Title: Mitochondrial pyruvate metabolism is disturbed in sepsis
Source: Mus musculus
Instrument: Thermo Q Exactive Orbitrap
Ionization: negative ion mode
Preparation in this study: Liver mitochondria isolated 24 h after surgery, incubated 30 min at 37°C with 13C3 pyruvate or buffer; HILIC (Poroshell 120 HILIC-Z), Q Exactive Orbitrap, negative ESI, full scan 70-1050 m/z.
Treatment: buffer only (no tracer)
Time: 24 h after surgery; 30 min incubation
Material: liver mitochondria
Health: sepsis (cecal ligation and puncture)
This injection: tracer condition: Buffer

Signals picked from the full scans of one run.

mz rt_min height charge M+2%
281.255 32.17 3.7e6 1 -
283.263 32.17 3.0e6 1 -
728.611 32.17 1.8e6 - -
532.385 32.17 6.3e5 - -
585.486 32.18 1.4e6 - -
440.373 32.18 7.8e5 - -
363.249 32.19 2.1e6 1 -
397.342 32.19 6.1e5 - -
727.454 32.21 9.2e5 1 -
523.375 32.22 1.5e6 1 -
539.370 32.24 4.6e5 - -
663.538 32.25 8.2e5 - -
531.474 32.28 5.3e5 - -
465.304 32.29 9.3e6 1 -
568.506 32.31 1.3e6 1 -
147.030 32.31 4.5e5 - -
394.351 32.32 6.1e5 - -
427.353 32.32 5.4e5 - -
346.284 32.33 1.1e6 - -
467.310 32.33 4.7e5 - -
453.369 32.34 9.3e5 - -
417.332 32.34 7.3e5 - -
467.300 32.34 4.5e5 - -
212.080 32.35 5.2e5 - -
605.406 32.38 1.5e6 1 -
346.284 32.39 1.1e6 - -
469.437 32.41 8.8e5 1 -
346.284 32.43 1.2e6 - -
152.035 32.43 4.7e5 - -
433.356 32.45 8.3e5 - -
457.400 32.46 8.8e6 1 4
325.321 32.46 6.8e5 1 -
297.278 32.46 6.0e5 - -
536.443 32.46 5.4e5 - -
346.284 32.47 1.1e6 - -
443.384 32.47 7.2e5 1 -
299.269 32.48 8.7e5 1 -
212.069 32.50 5.9e5 - -
389.289 32.50 5.5e5 - -
159.122 32.50 4.5e5 - -
